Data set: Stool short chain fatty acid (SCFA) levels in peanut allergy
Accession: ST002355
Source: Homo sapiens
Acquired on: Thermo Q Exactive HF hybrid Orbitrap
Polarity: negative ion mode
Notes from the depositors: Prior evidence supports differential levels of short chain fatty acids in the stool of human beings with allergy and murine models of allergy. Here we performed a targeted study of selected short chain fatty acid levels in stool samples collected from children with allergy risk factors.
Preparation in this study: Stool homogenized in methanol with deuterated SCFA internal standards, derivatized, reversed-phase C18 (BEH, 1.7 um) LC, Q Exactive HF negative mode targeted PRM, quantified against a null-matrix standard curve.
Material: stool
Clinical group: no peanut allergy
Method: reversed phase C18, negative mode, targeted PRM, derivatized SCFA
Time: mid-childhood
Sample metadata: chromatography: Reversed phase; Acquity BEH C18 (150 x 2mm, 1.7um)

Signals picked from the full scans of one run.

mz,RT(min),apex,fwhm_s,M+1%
297.063,10.02,6.4e3,9,-
345.156,10.02,5.7e3,5,-
157.872,10.02,4.8e3,2,-
366.144,10.02,2.0e4,26,-
433.128,10.02,1.9e4,38,-
355.112,10.02,1.1e4,22,-
235.862,10.02,9.2e3,10,-
325.081,10.02,4.7e3,8,-
382.131,10.02,4.4e3,33,-
353.093,10.02,4.1e3,3,-
307.087,10.02,4.1e3,2,-
388.859,10.02,3.9e3,4,-
324.882,10.03,4.4e3,53,-
234.158,10.03,4.3e3,22,-
256.939,10.04,6.6e3,9,-
407.188,10.04,4.6e3,6,-
157.871,10.04,4.1e3,1,-
357.109,10.04,4.0e3,14,-
437.071,10.04,4.4e3,3,-
344.229,10.04,4.1e3,2,-
478.256,10.05,7.1e3,5,-
171.831,10.05,4.8e3,2,-
434.132,10.06,4.1e3,20,-
381.136,10.06,6.3e3,3,-
393.136,10.06,4.8e3,9,-
181.016,10.06,4.7e3,46,-
190.948,10.07,1.8e4,7,-
443.169,10.07,8.4e3,3,-
315.834,10.07,4.8e3,59,-
367.136,10.07,4.5e3,20,-
295.882,10.07,4.0e3,6,-
210.096,10.07,1.9e4,5,-
414.117,10.07,7.8e3,3,-
157.871,10.07,6.8e3,2,-
488.081,10.07,5.2e3,40,-
258.936,10.07,4.6e3,9,-
355.195,10.08,2.7e4,14,22
342.821,10.08,1.6e4,4,-
323.901,10.08,5.2e3,30,-
480.272,10.08,5.2e3,3,-
171.831,10.08,5.0e3,2,-
417.925,10.08,4.7e3,29,-
340.824,10.08,2.6e4,4,-
338.826,10.08,1.5e4,4,-
324.089,10.08,8.3e3,5,-
397.079,10.08,5.8e3,24,-
157.871,10.08,5.7e3,1,-
166.014,10.08,4.3e3,7,-
329.160,10.08,4.2e3,5,-
331.921,10.09,7.0e3,3,-
256.102,10.09,4.7e3,3,-
192.945,10.09,4.5e3,10,-
426.117,10.09,4.2e3,2,-
263.890,10.09,4.1e3,2,-
329.923,10.10,7.1e3,3,-
252.884,10.10,4.6e3,6,-
215.930,10.10,1.7e4,3,-
217.928,10.10,1.6e4,3,-
356.888,10.10,4.6e3,13,-
159.938,10.11,4.2e3,13,-
180.923,10.11,4.1e3,6,-
330.085,10.11,1.8e4,3,-
419.112,10.11,1.7e4,3,27
444.078,10.11,1.2e4,4,-
341.095,10.11,1.1e4,2,-
227.042,10.11,6.8e3,2,-
343.122,10.11,5.4e3,5,-
157.871,10.11,5.2e3,3,-
331.249,10.11,5.1e3,2,-
368.114,10.12,5.3e3,2,-
306.122,10.13,1.1e4,3,-
300.152,10.13,8.4e3,30,-
165.043,10.13,7.9e3,4,-
235.863,10.13,5.9e3,1,-
171.831,10.13,5.5e3,4,-
410.861,10.13,4.0e3,10,-
363.953,10.14,5.0e3,3,-
337.889,10.14,4.6e3,38,-
159.893,10.14,4.5e3,17,-
184.896,10.14,3.8e3,3,-
378.049,10.14,9.6e3,3,-
361.955,10.14,7.7e3,3,-
338.192,10.14,6.9e3,3,-
185.043,10.14,5.6e3,2,-
321.943,10.14,4.1e3,17,-
269.140,10.14,4.1e3,5,-
227.129,10.14,3.9e3,12,-
319.888,10.15,4.2e3,4,-
196.946,10.15,1.2e4,11,-
299.186,10.15,4.6e3,6,-
393.850,10.15,4.2e3,5,-
289.091,10.16,6.2e3,3,-
325.080,10.16,6.5e3,8,-
320.871,10.16,4.1e3,16,-
403.177,10.16,4.1e3,2,-
169.086,10.17,5.6e3,13,-
279.180,10.17,5.4e3,42,-
423.287,10.17,4.4e3,2,-
157.871,10.17,5.4e3,6,-
230.766,10.17,4.1e3,10,-
309.171,10.17,3.9e3,5,-
243.124,10.17,4.9e3,23,-
175.968,10.17,4.6e3,43,-
191.107,10.17,4.0e3,21,-
174.926,10.17,4.0e3,5,-
183.027,10.18,4.1e3,10,-
334.912,10.18,3.9e3,3,-
365.889,10.18,4.7e3,2,-
218.853,10.18,4.1e3,8,-
299.160,10.19,1.2e4,4,-
171.831,10.19,5.6e3,3,-
301.058,10.19,9.1e3,3,-
317.109,10.19,5.8e3,3,-
166.926,10.19,3.9e3,3,-
159.102,10.20,4.1e3,21,-
186.933,10.20,3.9e3,5,-
185.006,10.20,3.8e3,15,-
325.112,10.20,8.5e3,4,-
255.106,10.20,6.6e3,4,-
214.107,10.20,3.9e3,3,-
334.881,10.21,4.8e3,11,-
351.901,10.22,4.1e3,3,-
322.141,10.22,5.5e3,3,-
214.879,10.22,4.2e3,3,-
271.192,10.23,6.5e3,9,-
299.132,10.23,4.6e3,3,-
443.096,10.23,4.6e3,2,-
387.115,10.23,4.4e3,6,-
206.057,10.23,2.1e4,3,-
288.953,10.23,4.5e3,8,-
205.087,10.24,5.0e3,7,-
365.889,10.24,5.0e3,1,-
371.077,10.24,4.2e3,2,-
488.090,10.24,3.9e3,3,-
320.050,10.24,1.0e4,2,-
232.764,10.24,5.0e3,8,-
331.192,10.25,7.7e3,2,-
171.831,10.25,6.1e3,10,-
235.992,10.25,5.8e3,2,-
325.291,10.25,5.3e3,2,-
451.131,10.25,4.5e3,9,-
180.923,10.25,4.0e3,2,-
185.081,10.26,4.1e3,13,-
161.035,10.26,1.1e4,3,-
420.157,10.26,9.0e3,2,-
381.136,10.26,7.7e3,4,-
429.153,10.26,3.8e3,1,-
338.192,10.27,2.4e4,3,16
329.160,10.27,5.1e3,6,-
452.185,10.28,7.8e3,3,-
335.173,10.28,6.8e3,3,-
227.982,10.29,4.8e3,8,-
219.960,10.29,4.7e3,2,-
330.959,10.29,1.3e4,3,-
217.963,10.29,1.1e4,3,-
187.133,10.29,5.0e3,20,-
437.849,10.29,4.5e3,33,-
186.914,10.29,4.4e3,31,-
445.832,10.29,4.2e3,4,-
235.861,10.30,8.9e3,8,-
434.939,10.30,5.5e3,2,-
174.926,10.30,4.1e3,5,-
218.904,10.30,4.1e3,2,-
341.143,10.30,4.7e3,22,-
209.833,10.30,4.5e3,15,-
378.111,10.30,4.3e3,2,-
234.158,10.30,4.1e3,1,-
393.136,10.30,4.0e3,7,-
199.936,10.30,3.9e3,11,-
318.093,10.31,1.5e4,3,-
357.174,10.31,1.2e4,19,-
432.085,10.31,8.2e3,3,-
264.118,10.31,7.4e3,3,-
419.075,10.31,6.0e3,3,-
157.872,10.31,5.9e3,6,-
310.124,10.31,5.5e3,3,-
174.001,10.31,5.4e3,38,-
311.852,10.31,4.6e3,49,-
351.901,10.31,4.4e3,5,-
150.946,10.31,3.8e3,16,-
276.099,10.31,5.3e3,3,-
285.171,10.31,5.1e3,3,-
315.074,10.32,9.5e3,3,-
299.160,10.32,6.6e3,9,-
174.996,10.32,6.2e3,8,-
297.244,10.32,4.3e3,7,-
235.990,10.32,9.1e3,8,-
325.288,10.32,8.3e3,8,-
308.125,10.32,7.3e3,3,-
327.859,10.33,4.0e3,7,-
323.115,10.33,1.1e4,3,-
429.067,10.33,4.1e3,3,-
166.050,10.34,1.5e4,12,-
357.138,10.34,1.2e4,16,-
235.864,10.34,6.1e3,4,-
325.083,10.34,4.8e3,4,-
314.851,10.34,4.2e3,3,-
283.101,10.34,4.2e3,7,-
269.140,10.34,4.0e3,7,-
213.149,10.35,9.0e3,5,-
